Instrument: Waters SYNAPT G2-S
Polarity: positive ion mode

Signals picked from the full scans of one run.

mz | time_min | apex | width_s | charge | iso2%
245.100 | 10.59 | 1.2e3 | 234 | - | -
352.897 | 10.59 | 8.3e2 | 68 | - | -
149.024 | 10.59 | 5.7e2 | 100 | - | -
258.278 | 10.59 | 5.1e2 | 15 | - | -
178.134 | 10.59 | 4.7e2 | 129 | - | -
305.154 | 10.59 | 4.3e2 | 23 | - | -
634.874 | 10.59 | 4.1e2 | 93 | - | -
551.631 | 10.59 | 3.1e2 | 40 | - | -
178.098 | 10.59 | 2.9e2 | 124 | - | -
747.552 | 10.59 | 2.7e2 | 25 | - | -
577.245 | 10.59 | 2.7e2 | 40 | - | -
191.129 | 10.59 | 2.5e2 | 20 | - | -
175.122 | 10.59 | 2.4e2 | 33 | - | -
270.978 | 10.65 | 4.7e2 | 48 | - | -
488.870 | 10.65 | 4.2e2 | 76 | - | -
153.103 | 10.65 | 3.9e2 | 110 | - | -
201.111 | 10.65 | 3.7e2 | 28 | - | -
220.108 | 10.65 | 3.6e2 | 76 | - | -
384.844 | 10.65 | 3.6e2 | 48 | - | -
284.332 | 10.65 | 3.5e2 | 45 | - | -
540.797 | 10.65 | 3.3e2 | 36 | - | -
614.807 | 10.65 | 3.2e2 | 23 | - | -
256.264 | 10.65 | 2.5e2 | 25 | - | -
553.378 | 10.72 | 1.4e3 | 13 | - | -
174.083 | 10.72 | 8.0e2 | 113 | - | -
149.108 | 10.72 | 4.3e2 | 157 | - | -
289.067 | 10.72 | 4.2e2 | 69 | - | -
572.834 | 10.72 | 3.9e2 | 104 | - | -
100.076 | 10.72 | 3.8e2 | 149 | - | -
166.135 | 10.72 | 3.2e2 | 76 | - | -
165.139 | 10.72 | 3.0e2 | 112 | - | -
213.147 | 10.78 | 1.0e3 | 164 | - | -
504.846 | 10.78 | 4.0e2 | 121 | - | -
141.102 | 10.78 | 3.6e2 | 36 | - | -
192.139 | 10.78 | 3.6e2 | 92 | - | -
245.113 | 10.78 | 2.9e2 | 16 | - | -
185.889 | 10.78 | 2.2e2 | 21 | - | -
338.341 | 10.86 | 2.5e3 | 13 | - | -
201.073 | 10.86 | 1.3e3 | 247 | - | -
289.155 | 10.86 | 6.4e2 | 28 | - | -
312.170 | 10.86 | 2.2e2 | 28 | - | -
179.064 | 10.92 | 1.8e3 | 247 | 1 | -
125.108 | 10.92 | 1.5e3 | 214 | - | -
361.147 | 10.92 | 1.2e3 | 177 | - | -
155.155 | 10.92 | 4.6e2 | 136 | - | -
338.108 | 10.92 | 3.2e2 | 43 | - | -
347.130 | 10.92 | 2.9e2 | 76 | - | -
204.124 | 10.92 | 2.7e2 | 21 | - | -
404.822 | 10.92 | 2.6e2 | 32 | - | -
427.211 | 10.92 | 2.5e2 | 28 | - | -
312.262 | 10.92 | 2.3e2 | 28 | - | -
582.902 | 11.00 | 8.8e2 | 15 | - | -
313.236 | 11.00 | 5.5e2 | 51 | - | -
598.833 | 11.00 | 5.5e2 | 53 | - | -
352.103 | 11.00 | 4.3e2 | 129 | - | -
104.071 | 11.00 | 4.1e2 | 76 | - | -
152.083 | 11.00 | 3.5e2 | 101 | - | -
159.093 | 11.00 | 2.9e2 | 33 | - | -
703.546 | 11.00 | 2.1e2 | 28 | - | -
750.784 | 11.00 | 2.1e2 | 20 | - | -
213.111 | 11.06 | 1.4e3 | 246 | - | -
301.162 | 11.06 | 9.2e2 | 239 | - | -
718.836 | 11.06 | 5.8e2 | 137 | - | -
179.118 | 11.06 | 4.5e2 | 112 | - | -
801.688 | 11.06 | 4.4e2 | 96 | - | -
786.819 | 11.06 | 4.2e2 | 56 | - | -
556.861 | 11.06 | 3.2e2 | 56 | - | -
327.382 | 11.06 | 3.1e2 | 76 | - | -
677.472 | 11.06 | 2.8e2 | 23 | - | -
269.137 | 11.06 | 2.7e2 | 48 | - | -
121.076 | 11.06 | 2.1e2 | 28 | - | -
402.357 | 11.11 | 6.5e2 | 112 | - | -
137.072 | 11.11 | 5.0e2 | 141 | - | -
167.080 | 11.11 | 4.5e2 | 112 | - | -
287.147 | 11.11 | 4.1e2 | 149 | - | -
232.169 | 11.11 | 3.2e2 | 48 | - | -
164.082 | 11.11 | 2.9e2 | 28 | - | -
546.822 | 11.11 | 2.8e2 | 109 | - | -
140.082 | 11.11 | 2.7e2 | 60 | - | -
215.089 | 11.19 | 7.9e2 | 226 | - | -
405.173 | 11.19 | 6.9e2 | 156 | - | -
761.567 | 11.19 | 6.2e2 | 89 | - | -
771.604 | 11.19 | 4.0e2 | 23 | - | -
194.129 | 11.19 | 4.0e2 | 132 | - | -
333.152 | 11.19 | 3.7e2 | 81 | - | -
130.160 | 11.19 | 3.4e2 | 45 | - | -
448.887 | 11.19 | 2.7e2 | 23 | - | -
181.135 | 11.19 | 2.5e2 | 51 | - | -
292.073 | 11.19 | 2.4e2 | 23 | - | -
762.569 | 11.25 | 6.3e2 | 51 | - | -
734.807 | 11.25 | 5.9e2 | 157 | - | -
455.313 | 11.25 | 4.6e2 | 20 | - | -
382.316 | 11.25 | 3.7e2 | 117 | - | -
745.592 | 11.25 | 3.7e2 | 61 | - | -
734.539 | 11.25 | 3.7e2 | 41 | - | -
447.896 | 11.25 | 3.4e2 | 40 | - | -
471.285 | 11.25 | 3.1e2 | 32 | - | -
353.099 | 11.25 | 2.5e2 | 51 | - | -
705.129 | 11.33 | 1.3e3 | 16 | - | -
243.120 | 11.33 | 1.0e3 | 239 | - | -
